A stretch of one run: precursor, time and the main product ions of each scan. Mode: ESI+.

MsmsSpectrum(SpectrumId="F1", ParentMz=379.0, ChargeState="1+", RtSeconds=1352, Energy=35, peak_list={311.0: 100, 310.0: 35})

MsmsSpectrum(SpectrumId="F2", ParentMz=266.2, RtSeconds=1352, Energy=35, peak_list={238.1: 100, 202.0: 54, 251.0: 23, 166.1: 14, 174.0: 5, 239.0: 4, 167.1: 3, 250.1: 3, 219.8: 3, 248.3: 3})

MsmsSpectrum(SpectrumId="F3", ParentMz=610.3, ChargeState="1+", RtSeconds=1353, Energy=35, peak_list={397.2: 100, 448.2: 95, 398.2: 25, 449.3: 23, 577.3: 23, 195.1: 15, 436.1: 15, 365.3: 13, 368.2: 12, 578.3: 11})

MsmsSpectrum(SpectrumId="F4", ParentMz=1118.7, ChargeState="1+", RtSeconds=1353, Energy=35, peak_list={680.3: 100, 894.1: 43, 743.6: 33, 1050.7: 26, 893.2: 23, 731.5: 23, 956.4: 18, 663.3: 11})

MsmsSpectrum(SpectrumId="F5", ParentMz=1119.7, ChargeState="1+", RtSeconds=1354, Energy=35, peak_list={826.1: 100, 1008.4: 73, 608.5: 65, 818.7: 45, 964.5: 39, 863.6: 39, 1087.3: 35, 669.5: 32, 1104.4: 31, 1046.6: 29})

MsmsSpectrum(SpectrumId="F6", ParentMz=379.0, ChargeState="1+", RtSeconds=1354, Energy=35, peak_list={311.0: 100, 310.0: 29})

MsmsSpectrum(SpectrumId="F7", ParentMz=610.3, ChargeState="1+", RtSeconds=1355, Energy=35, peak_list={397.2: 100, 448.2: 98, 398.2: 25, 577.3: 23, 449.2: 22, 195.1: 16, 436.2: 15, 368.2: 12, 365.2: 12, 578.2: 9})

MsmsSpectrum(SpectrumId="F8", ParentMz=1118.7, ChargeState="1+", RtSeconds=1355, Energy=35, peak_list={761.2: 100, 505.4: 97, 1012.2: 73, 955.9: 51, 894.5: 46, 381.2: 37})

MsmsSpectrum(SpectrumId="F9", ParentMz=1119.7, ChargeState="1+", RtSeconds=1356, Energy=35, peak_list={894.6: 100, 1104.5: 81, 993.6: 72, 1074.5: 62, 1090.7: 62, 750.7: 50, 1075.6: 42, 990.1: 38, 939.0: 36, 667.2: 22})

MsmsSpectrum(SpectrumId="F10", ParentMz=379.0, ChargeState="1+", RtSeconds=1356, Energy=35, peak_list={311.0: 100, 310.0: 32})

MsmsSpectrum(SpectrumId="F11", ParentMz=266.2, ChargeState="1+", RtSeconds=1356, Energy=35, peak_list={238.0: 100, 202.1: 49, 251.0: 19, 249.2: 12, 166.1: 9, 250.1: 6, 167.3: 5, 248.3: 5, 138.1: 4, 223.2: 4})

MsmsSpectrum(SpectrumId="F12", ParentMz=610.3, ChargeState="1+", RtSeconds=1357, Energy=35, peak_list={397.3: 100, 448.2: 99, 398.3: 29, 449.3: 25, 577.2: 21, 195.1: 15, 436.1: 14, 365.2: 12, 368.3: 11, 578.3: 9})

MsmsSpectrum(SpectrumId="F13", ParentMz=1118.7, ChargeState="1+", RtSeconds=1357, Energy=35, peak_list={956.9: 100, 1100.3: 87, 751.6: 47, 930.5: 39, 1098.6: 35, 619.3: 28})

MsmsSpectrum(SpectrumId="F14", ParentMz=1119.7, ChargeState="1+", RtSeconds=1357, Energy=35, peak_list={961.8: 100, 1101.5: 80, 962.8: 62, 984.7: 38, 939.3: 36, 1075.5: 26, 752.1: 20})

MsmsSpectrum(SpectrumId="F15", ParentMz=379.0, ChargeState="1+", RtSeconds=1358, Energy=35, peak_list={311.0: 100, 310.1: 46})

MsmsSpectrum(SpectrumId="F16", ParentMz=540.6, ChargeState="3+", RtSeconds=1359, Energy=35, peak_list={480.6: 100, 512.3: 78, 524.7: 62, 521.9: 59, 508.1: 55, 199.2: 49, 206.3: 45, 341.2: 44, 310.5: 31, 407.4: 30})

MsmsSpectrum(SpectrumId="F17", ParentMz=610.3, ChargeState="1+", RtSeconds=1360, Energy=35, peak_list={448.2: 100, 397.3: 99, 398.3: 28, 449.2: 25, 577.3: 22, 195.1: 12, 365.2: 12, 436.2: 12, 368.2: 10, 578.4: 8})

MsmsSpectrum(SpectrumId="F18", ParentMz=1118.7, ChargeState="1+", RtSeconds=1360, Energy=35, peak_list={778.5: 100, 1082.5: 65, 827.4: 61, 893.9: 42, 932.4: 25, 1100.6: 21})

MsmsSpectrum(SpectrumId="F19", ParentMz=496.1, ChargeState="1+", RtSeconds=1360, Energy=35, peak_list={367.1: 100, 221.1: 12, 238.0: 9})

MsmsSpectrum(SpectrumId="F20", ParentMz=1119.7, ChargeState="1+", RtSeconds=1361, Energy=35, peak_list={1078.5: 100, 736.0: 81, 736.9: 74, 1091.1: 54, 841.6: 50, 964.7: 41, 903.4: 33, 1100.9: 29, 737.7: 24, 1009.9: 23})

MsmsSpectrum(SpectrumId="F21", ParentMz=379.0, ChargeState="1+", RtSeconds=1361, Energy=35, peak_list={311.0: 100, 310.0: 31})

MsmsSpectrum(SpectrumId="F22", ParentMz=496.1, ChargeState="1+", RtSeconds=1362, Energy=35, peak_list={367.1: 100, 221.0: 12, 238.0: 8})

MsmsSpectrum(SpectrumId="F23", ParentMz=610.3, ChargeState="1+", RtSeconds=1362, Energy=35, peak_list={448.2: 100, 397.3: 94, 398.3: 28, 449.2: 25, 577.3: 23, 195.1: 14, 436.1: 13, 365.2: 12, 368.2: 11, 578.4: 10})

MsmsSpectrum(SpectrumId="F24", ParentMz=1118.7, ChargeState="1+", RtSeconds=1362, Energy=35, peak_list={1005.9: 100, 789.0: 64, 981.2: 54, 879.3: 52, 866.4: 40, 577.9: 38, 1045.2: 35, 809.6: 29, 438.5: 10})

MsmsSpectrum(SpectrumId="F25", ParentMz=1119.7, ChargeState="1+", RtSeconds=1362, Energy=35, peak_list={731.4: 100, 1075.6: 86, 877.2: 70, 1081.6: 70, 1055.2: 57, 605.1: 43, 961.7: 36, 514.2: 24, 399.2: 18})

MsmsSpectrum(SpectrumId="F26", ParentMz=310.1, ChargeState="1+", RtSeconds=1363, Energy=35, peak_list={130.1: 100, 181.0: 41, 282.0: 22, 246.0: 14, 268.0: 9, 244.1: 5, 204.0: 5, 164.1: 3, 193.0: 2})

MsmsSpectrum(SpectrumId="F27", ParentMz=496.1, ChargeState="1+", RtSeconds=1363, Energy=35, peak_list={367.1: 100, 221.1: 13, 237.9: 9})

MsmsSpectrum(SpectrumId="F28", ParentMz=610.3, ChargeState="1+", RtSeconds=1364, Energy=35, peak_list={397.2: 100, 448.2: 95, 398.2: 25, 449.3: 23, 577.3: 21, 195.2: 15, 436.1: 13, 365.2: 12, 368.2: 11, 578.3: 9})

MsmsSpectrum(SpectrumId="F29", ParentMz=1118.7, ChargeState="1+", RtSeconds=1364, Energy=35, peak_list={999.8: 100, 973.9: 80, 858.5: 70, 1073.6: 58, 893.6: 51, 894.5: 50, 658.4: 40, 768.7: 38, 1052.3: 30, 876.0: 25})

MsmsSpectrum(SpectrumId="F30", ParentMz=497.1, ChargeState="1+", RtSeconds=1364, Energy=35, peak_list={368.0: 100, 367.1: 65, 221.0: 12, 238.0: 9, 222.0: 8, 239.1: 5})

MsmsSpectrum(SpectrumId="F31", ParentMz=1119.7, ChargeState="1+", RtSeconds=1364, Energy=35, peak_list={957.3: 100, 599.2: 81, 600.4: 78, 878.8: 71, 1091.7: 62, 751.4: 51, 824.1: 46, 931.2: 21, 1007.4: 16})

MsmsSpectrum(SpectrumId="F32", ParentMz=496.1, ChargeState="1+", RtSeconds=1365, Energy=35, peak_list={367.0: 100, 221.1: 11, 238.0: 8})

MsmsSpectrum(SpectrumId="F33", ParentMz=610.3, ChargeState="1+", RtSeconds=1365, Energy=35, peak_list={448.2: 100, 397.2: 97, 398.2: 28, 449.2: 25, 577.3: 23, 195.1: 16, 365.3: 14, 436.2: 12, 368.4: 10, 578.2: 9})

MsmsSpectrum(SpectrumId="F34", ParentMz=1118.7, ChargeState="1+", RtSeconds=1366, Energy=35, peak_list={1099.9: 100, 329.4: 82, 1082.2: 68, 748.6: 60, 650.3: 59, 939.5: 59, 923.5: 58, 956.5: 39, 1100.7: 33, 870.4: 27})

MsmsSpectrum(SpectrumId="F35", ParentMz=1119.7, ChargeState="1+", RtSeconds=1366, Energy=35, peak_list={1083.9: 100, 1042.0: 50, 1013.6: 35, 1035.6: 21, 707.0: 17, 1091.9: 14, 1000.5: 12, 1083.2: 9, 877.4: 6})

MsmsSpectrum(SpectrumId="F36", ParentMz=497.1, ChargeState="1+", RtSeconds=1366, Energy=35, peak_list={368.1: 100, 367.1: 65, 221.1: 14, 238.0: 9, 222.1: 7, 239.0: 5})

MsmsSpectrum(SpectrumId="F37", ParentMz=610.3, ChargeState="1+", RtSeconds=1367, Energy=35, peak_list={448.2: 100, 397.2: 92, 398.2: 26, 449.2: 26, 577.3: 23, 195.1: 15, 436.3: 11, 368.2: 11, 365.2: 11, 578.3: 9})

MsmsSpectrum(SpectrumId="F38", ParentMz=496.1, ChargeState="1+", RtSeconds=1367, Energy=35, peak_list={367.0: 100, 221.1: 13, 238.0: 8})

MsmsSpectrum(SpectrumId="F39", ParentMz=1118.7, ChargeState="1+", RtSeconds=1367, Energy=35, peak_list={680.0: 100, 1086.5: 99, 772.3: 82, 571.4: 77, 487.2: 71, 762.7: 60, 635.4: 58, 893.4: 58, 956.2: 42, 930.4: 42})

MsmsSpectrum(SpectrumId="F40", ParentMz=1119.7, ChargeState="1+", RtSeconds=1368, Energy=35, peak_list={1086.8: 100, 496.5: 81, 397.4: 61, 1008.8: 57, 1055.3: 28, 1091.5: 16, 1013.8: 13})

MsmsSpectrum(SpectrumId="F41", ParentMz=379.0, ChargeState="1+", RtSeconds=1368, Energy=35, peak_list={311.0: 100, 310.1: 42})

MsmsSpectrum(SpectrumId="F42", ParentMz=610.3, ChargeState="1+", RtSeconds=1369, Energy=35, peak_list={448.2: 100, 397.2: 95, 398.2: 26, 449.3: 25, 577.3: 24, 195.1: 14, 436.2: 13, 365.2: 11, 368.3: 11, 578.4: 9})

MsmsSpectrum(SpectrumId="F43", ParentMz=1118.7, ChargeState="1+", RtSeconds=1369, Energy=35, peak_list={953.5: 100, 956.0: 75, 1091.6: 67, 1100.1: 34, 1082.1: 32, 646.3: 31, 952.7: 26})

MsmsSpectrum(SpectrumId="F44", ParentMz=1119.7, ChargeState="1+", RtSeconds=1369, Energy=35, peak_list={957.2: 100, 711.4: 85, 901.3: 85, 977.2: 61, 471.3: 44, 486.3: 42})

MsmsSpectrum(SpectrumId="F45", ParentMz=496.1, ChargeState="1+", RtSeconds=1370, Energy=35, peak_list={367.0: 100, 221.0: 12, 238.0: 8})

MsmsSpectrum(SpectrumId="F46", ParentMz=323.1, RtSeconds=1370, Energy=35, peak_list={306.0: 100})

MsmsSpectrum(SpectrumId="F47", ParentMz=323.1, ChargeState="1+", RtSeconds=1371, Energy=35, peak_list={306.0: 100})

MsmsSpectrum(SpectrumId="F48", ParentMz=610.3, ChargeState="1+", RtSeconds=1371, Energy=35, peak_list={448.2: 100, 397.2: 94, 398.2: 34, 449.2: 32, 577.3: 24, 195.1: 16, 436.2: 15, 578.3: 13, 368.2: 11, 236.1: 8})

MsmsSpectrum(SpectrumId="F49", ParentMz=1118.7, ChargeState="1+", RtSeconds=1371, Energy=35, peak_list={1100.2: 100, 492.2: 33, 894.8: 19})

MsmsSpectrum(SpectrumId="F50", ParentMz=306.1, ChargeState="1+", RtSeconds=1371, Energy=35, peak_list={130.2: 100})

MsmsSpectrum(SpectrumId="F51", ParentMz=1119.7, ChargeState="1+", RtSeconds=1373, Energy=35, peak_list={1051.0: 100, 1101.3: 39, 972.3: 37, 1055.6: 35, 731.5: 22, 795.6: 22, 939.5: 10, 812.6: 10, 1054.8: 8, 752.2: 7})

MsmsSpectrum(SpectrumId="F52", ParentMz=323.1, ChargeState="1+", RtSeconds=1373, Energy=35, peak_list={306.0: 100})

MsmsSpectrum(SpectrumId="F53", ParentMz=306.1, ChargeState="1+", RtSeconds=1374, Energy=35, peak_list={130.1: 100})

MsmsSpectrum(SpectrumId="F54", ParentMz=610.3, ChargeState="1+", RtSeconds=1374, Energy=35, peak_list={448.2: 100, 397.2: 92, 398.2: 29, 449.2: 28, 577.3: 22, 195.1: 16, 436.2: 13, 365.2: 11, 368.2: 11, 578.3: 10})

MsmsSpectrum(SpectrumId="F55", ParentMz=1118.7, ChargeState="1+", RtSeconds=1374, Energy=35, peak_list={1100.0: 100, 1074.3: 60, 1042.1: 59, 761.2: 37, 365.2: 35})

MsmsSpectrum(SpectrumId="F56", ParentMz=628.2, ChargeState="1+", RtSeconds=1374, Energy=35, peak_list={609.3: 100, 415.4: 31, 414.3: 30, 610.4: 23, 416.3: 17, 413.3: 10, 595.3: 9, 479.3: 6, 196.2: 5, 396.3: 5})

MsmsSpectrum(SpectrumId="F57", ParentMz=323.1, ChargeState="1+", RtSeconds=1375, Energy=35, peak_list={306.0: 100})

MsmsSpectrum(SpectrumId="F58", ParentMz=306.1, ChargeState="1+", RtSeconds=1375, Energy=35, peak_list={130.1: 100})

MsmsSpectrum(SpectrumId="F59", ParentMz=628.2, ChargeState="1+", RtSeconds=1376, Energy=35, peak_list={609.2: 100, 610.3: 30, 479.2: 18, 415.4: 18, 611.0: 16, 395.1: 13, 413.5: 12, 414.5: 11, 451.2: 10, 416.2: 9})

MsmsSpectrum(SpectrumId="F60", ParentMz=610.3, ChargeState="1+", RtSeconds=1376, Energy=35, peak_list={397.2: 100, 448.2: 100, 398.2: 26, 449.2: 24, 577.3: 22, 195.1: 15, 436.2: 13, 365.2: 12, 368.2: 11, 578.3: 9})
